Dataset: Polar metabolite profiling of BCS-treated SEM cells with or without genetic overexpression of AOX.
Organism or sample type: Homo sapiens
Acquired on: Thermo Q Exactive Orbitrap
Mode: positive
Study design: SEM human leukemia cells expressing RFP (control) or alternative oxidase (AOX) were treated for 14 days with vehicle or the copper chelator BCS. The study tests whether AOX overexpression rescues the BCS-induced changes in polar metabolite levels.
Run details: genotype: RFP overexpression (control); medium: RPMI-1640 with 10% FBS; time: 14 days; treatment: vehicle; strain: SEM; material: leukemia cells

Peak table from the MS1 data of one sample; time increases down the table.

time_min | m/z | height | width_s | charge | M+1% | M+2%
5.62 | 116.143 | 6.9e4 | 51 | - | - | -
5.62 | 584.019 | 6.3e4 | 41 | - | - | -
5.62 | 760.211 | 5.3e4 | 22 | - | - | -
5.62 | 91.054 | 5.1e4 | 18 | - | - | -
5.62 | 124.021 | 4.7e4 | 40 | - | - | -
5.65 | 239.065 | 2.7e5 | 6 | - | - | -
5.65 | 413.958 | 2.5e5 | 56 | - | - | -
5.67 | 382.999 | 2.5e5 | 76 | - | - | -
5.67 | 304.065 | 9.3e4 | 9 | - | - | -
5.67 | 214.032 | 4.9e4 | 16 | - | - | -
5.69 | 398.974 | 2.1e5 | 12 | - | - | -
5.69 | 394.014 | 1.7e5 | 10 | - | - | -
5.69 | 139.124 | 7.6e4 | 15 | - | - | -
5.69 | 320.044 | 7.0e4 | 16 | - | - | -
5.69 | 260.076 | 6.3e4 | 26 | - | - | -
5.69 | 136.075 | 5.7e4 | 94 | - | - | -
5.69 | 530.069 | 4.9e4 | 12 | - | - | -
5.69 | 212.100 | 4.3e4 | 20 | - | - | -
5.69 | 158.121 | 4.1e4 | 9 | - | - | -
5.72 | 528.073 | 4.9e5 | 18 | - | - | -
5.72 | 146.980 | 3.6e5 | 97 | - | - | -
5.72 | 454.053 | 2.9e5 | 9 | - | - | -
5.72 | 535.090 | 2.6e5 | 19 | 1 | 26 | -
5.72 | 309.125 | 1.9e5 | 9 | - | - | -
5.72 | 141.066 | 1.5e5 | 7 | - | - | -
5.72 | 160.042 | 8.4e4 | 6 | - | - | -
5.72 | 511.137 | 7.2e4 | 7 | - | - | -
5.72 | 171.076 | 7.1e4 | 16 | - | - | -
5.72 | 215.066 | 7.0e4 | 77 | - | - | -
5.72 | 188.091 | 5.7e4 | 16 | - | - | -
5.72 | 180.145 | 5.7e4 | 12 | - | - | -
5.72 | 293.174 | 5.1e4 | 7 | - | - | -
5.72 | 120.044 | 4.9e4 | 22 | - | - | -
5.74 | 350.001 | 3.1e5 | 104 | - | - | -
5.74 | 275.087 | 2.6e5 | 24 | - | - | -
5.74 | 631.798 | 2.4e5 | 7 | - | - | -
5.74 | 403.003 | 2.3e5 | 10 | - | - | -
5.74 | 438.058 | 2.2e5 | 9 | - | - | -
5.74 | 346.977 | 1.5e5 | 79 | - | - | -
5.74 | 140.016 | 1.2e5 | 57 | - | - | -
5.74 | 329.060 | 9.9e4 | 7 | - | - | -
5.74 | 285.070 | 7.3e4 | 9 | - | - | -
5.74 | 200.037 | 5.5e4 | 82 | - | - | -
5.74 | 156.065 | 4.5e4 | 13 | - | - | -
5.74 | 107.070 | 3.8e4 | 9 | - | - | -
5.77 | 352.017 | 5.8e5 | 92 | - | - | -
5.77 | 153.042 | 3.1e5 | 73 | - | - | -
5.77 | 353.004 | 1.8e5 | 32 | - | - | -
5.77 | 368.007 | 1.6e5 | 9 | - | - | -
5.77 | 201.052 | 1.1e5 | 12 | - | - | -
5.77 | 338.017 | 7.5e4 | 27 | - | - | -
5.77 | 332.999 | 7.3e4 | 83 | - | - | -
5.77 | 76.075 | 4.1e4 | 16 | - | - | -
5.79 | 215.055 | 4.2e5 | 13 | 1 | 11 | -
5.79 | 209.092 | 2.3e5 | 12 | - | - | -
5.79 | 271.038 | 2.3e5 | 10 | - | - | -
5.79 | 287.086 | 2.2e5 | 18 | - | - | -
5.79 | 150.000 | 2.0e5 | 19 | - | - | -
5.79 | 369.000 | 1.4e5 | 15 | - | - | -
5.79 | 163.071 | 1.2e5 | 12 | - | - | -
5.79 | 697.013 | 1.1e5 | 16 | - | - | -
5.79 | 672.826 | 9.9e4 | 7 | - | - | -
5.79 | 122.006 | 9.5e4 | 18 | - | - | -
5.79 | 363.026 | 8.3e4 | 18 | - | - | -
5.79 | 169.018 | 5.6e4 | 23 | - | - | -
5.79 | 197.044 | 5.3e4 | 9 | - | - | -
5.79 | 346.148 | 5.2e4 | 7 | - | - | -
5.79 | 245.076 | 4.7e4 | 7 | - | - | -
5.79 | 275.030 | 4.3e4 | 15 | - | - | -
5.79 | 315.119 | 4.1e4 | 12 | - | - | -
5.82 | 266.088 | 2.0e5 | 25 | - | - | -
5.82 | 293.040 | 1.5e5 | 21 | - | - | -
5.82 | 361.122 | 9.2e4 | 22 | - | - | -
5.82 | 123.013 | 8.7e4 | 24 | - | - | -
5.82 | 192.065 | 7.0e4 | 21 | - | - | -
5.82 | 151.008 | 6.6e4 | 25 | - | - | -
5.82 | 189.087 | 5.1e4 | 12 | - | - | -
5.82 | 383.215 | 4.9e4 | 25 | - | - | -
5.82 | 343.112 | 4.1e4 | 9 | - | - | -
5.84 | 173.055 | 2.3e5 | 28 | - | - | -
5.84 | 663.449 | 1.6e5 | 67 | - | - | -
5.84 | 732.998 | 1.6e5 | 24 | - | - | -
5.84 | 170.117 | 9.6e4 | 67 | - | - | -
5.84 | 203.055 | 8.9e4 | 27 | - | - | -
5.84 | 310.110 | 8.7e4 | 59 | - | - | -
5.84 | 128.058 | 6.9e4 | 10 | - | - | -
5.84 | 289.136 | 6.7e4 | 19 | - | - | -
5.84 | 313.174 | 6.6e4 | 67 | - | - | -
5.84 | 496.937 | 6.6e4 | 10 | - | - | -
5.84 | 253.179 | 6.1e4 | 97 | - | - | -
5.84 | 191.027 | 5.9e4 | 26 | - | - | -
5.84 | 145.985 | 5.0e4 | 19 | - | - | -
5.84 | 269.076 | 4.0e4 | 10 | - | - | -
5.84 | 195.138 | 4.0e4 | 16 | - | - | -
5.84 | 326.252 | 4.0e4 | 26 | - | - | -
5.87 | 263.075 | 5.1e5 | 22 | 1 | 14 | -
5.87 | 283.037 | 4.3e5 | 38 | 1 | 16 | -
5.87 | 130.061 | 2.0e5 | 29 | - | - | -
5.87 | 404.980 | 1.7e5 | 22 | - | - | -
5.87 | 106.086 | 1.4e5 | 19 | - | - | -
5.87 | 459.068 | 1.2e5 | 32 | - | - | -
5.87 | 227.183 | 8.4e4 | 80 | - | - | -
5.87 | 340.028 | 8.2e4 | 21 | - | - | -
5.87 | 372.990 | 7.6e4 | 61 | - | - | -
5.87 | 283.189 | 6.6e4 | 22 | - | - | -
5.87 | 123.100 | 6.0e4 | 13 | - | - | -
5.87 | 184.112 | 5.7e4 | 15 | - | - | -
5.87 | 691.989 | 5.7e4 | 7 | - | - | -
5.87 | 502.242 | 5.5e4 | 9 | - | - | -
5.87 | 328.010 | 5.4e4 | 51 | - | - | -
5.89 | 130.086 | 2.7e5 | 18 | - | - | -
5.89 | 245.065 | 2.0e5 | 19 | - | - | -
5.89 | 760.575 | 1.6e5 | 40 | 1 | 59 | -
5.89 | 229.198 | 1.3e5 | 64 | - | - | -
5.89 | 460.202 | 1.3e5 | 68 | - | - | -
5.89 | 284.098 | 1.2e5 | 22 | - | - | -
5.89 | 189.050 | 1.1e5 | 16 | - | - | -
5.89 | 786.592 | 1.0e5 | 25 | - | - | -
5.89 | 207.061 | 1.0e5 | 16 | - | - | -
5.89 | 90.547 | 9.5e4 | 21 | - | - | -
5.89 | 212.164 | 9.3e4 | 59 | - | - | -
5.89 | 142.086 | 8.0e4 | 190 | - | - | -
5.89 | 830.899 | 7.8e4 | 19 | - | - | -
5.89 | 368.262 | 6.0e4 | 41 | - | - | -
5.89 | 171.101 | 5.5e4 | 16 | - | - | -
5.89 | 242.174 | 4.1e4 | 15 | - | - | -
5.89 | 438.376 | 3.9e4 | 12 | - | - | -
5.91 | 214.090 | 2.4e5 | 50 | - | - | -
5.91 | 204.086 | 2.2e5 | 55 | - | - | -
5.91 | 680.472 | 1.0e5 | 58 | 1 | 46 | -
5.91 | 240.142 | 9.2e4 | 61 | - | - | -
5.91 | 434.332 | 8.4e4 | 79 | - | - | -
5.91 | 188.055 | 8.0e4 | 34 | - | - | -
5.91 | 183.101 | 7.7e4 | 204 | - | - | -
5.91 | 403.303 | 6.4e4 | 34 | - | - | -
5.91 | 186.112 | 6.2e4 | 16 | - | - | -
5.91 | 276.195 | 5.9e4 | 47 | - | - | -
5.91 | 229.042 | 5.6e4 | 9 | - | - | -
5.91 | 125.096 | 5.3e4 | 22 | - | - | -
5.91 | 126.091 | 4.6e4 | 34 | - | - | -
5.91 | 400.252 | 4.5e4 | 22 | - | - | -
5.91 | 648.457 | 4.5e4 | 21 | - | - | -
5.91 | 193.001 | 4.2e4 | 9 | - | - | -
5.91 | 462.145 | 4.2e4 | 13 | - | - | -
5.91 | 147.080 | 3.9e4 | 12 | - | - | -
5.94 | 118.081 | 2.0e5 | 13 | - | - | -
5.94 | 788.608 | 1.8e5 | 37 | 1 | 63 | -
5.94 | 118.080 | 1.8e5 | 19 | - | - | -
5.94 | 224.076 | 1.6e5 | 25 | - | - | -
5.94 | 132.096 | 1.3e5 | 21 | - | - | -
5.94 | 219.056 | 8.9e4 | 29 | - | - | -
5.94 | 132.106 | 8.9e4 | 18 | - | - | -
5.94 | 103.955 | 7.4e4 | 65 | - | - | -
5.94 | 759.212 | 5.8e4 | 21 | - | - | -
5.94 | 679.002 | 5.5e4 | 16 | - | - | -
5.94 | 94.065 | 4.6e4 | 22 | - | - | -
5.94 | 832.235 | 4.5e4 | 7 | - | - | -
5.94 | 249.169 | 4.0e4 | 19 | - | - | -
5.96 | 127.072 | 5.5e5 | 13 | - | - | -
5.96 | 134.117 | 2.6e5 | 27 | - | - | -
5.96 | 172.116 | 1.5e5 | 170 | - | - | -
5.96 | 185.128 | 1.1e5 | 96 | - | - | -
5.96 | 118.119 | 9.5e4 | 12 | - | - | -
5.96 | 243.054 | 8.9e4 | 67 | - | - | -
5.96 | 118.122 | 8.3e4 | 22 | - | - | -
5.96 | 198.185 | 6.4e4 | 78 | - | - | -
5.96 | 154.086 | 6.3e4 | 73 | - | - | -
5.96 | 113.071 | 6.1e4 | 49 | - | - | -
5.96 | 112.039 | 5.6e4 | 26 | - | - | -
5.96 | 157.049 | 5.3e4 | 13 | - | - | -
5.96 | 71.085 | 3.9e4 | 21 | - | - | -
5.99 | 162.076 | 4.0e5 | 16 | - | - | -
5.99 | 244.190 | 3.1e5 | 78 | 1 | 19 | -
5.99 | 836.904 | 2.5e5 | 24 | 1 | 27 | 26
5.99 | 187.180 | 2.0e5 | 44 | - | - | -
5.99 | 139.114 | 1.7e5 | 16 | - | - | -
5.99 | 139.075 | 1.2e5 | 37 | - | - | -
5.99 | 210.060 | 1.2e5 | 31 | - | - | -
5.99 | 202.180 | 1.0e5 | 151 | - | - | -
5.99 | 300.063 | 9.6e4 | 18 | - | - | -
5.99 | 209.153 | 9.0e4 | 56 | - | - | -
5.99 | 168.089 | 7.7e4 | 13 | - | - | -
5.99 | 259.092 | 7.6e4 | 12 | - | - | -
5.99 | 91.054 | 7.2e4 | 67 | - | - | -
5.99 | 173.128 | 6.9e4 | 41 | - | - | -
5.99 | 164.143 | 6.5e4 | 16 | - | - | -
5.99 | 537.165 | 6.5e4 | 68 | - | - | -
5.99 | 222.097 | 6.4e4 | 18 | - | - | -
5.99 | 230.174 | 6.3e4 | 30 | - | - | -
5.99 | 394.168 | 5.8e4 | 10 | - | - | -
5.99 | 203.062 | 5.7e4 | 43 | - | - | -
5.99 | 760.210 | 5.3e4 | 24 | - | - | -
5.99 | 253.154 | 5.2e4 | 75 | - | - | -
5.99 | 252.188 | 4.9e4 | 13 | - | - | -
5.99 | 402.964 | 4.7e4 | 10 | - | - | -
5.99 | 394.350 | 4.4e4 | 12 | - | - | -
5.99 | 227.164 | 4.3e4 | 7 | - | - | -
5.99 | 538.161 | 4.2e4 | 22 | - | - | -
5.99 | 160.060 | 4.0e4 | 30 | - | - | -
6.01 | 176.139 | 6.2e5 | 15 | - | - | -
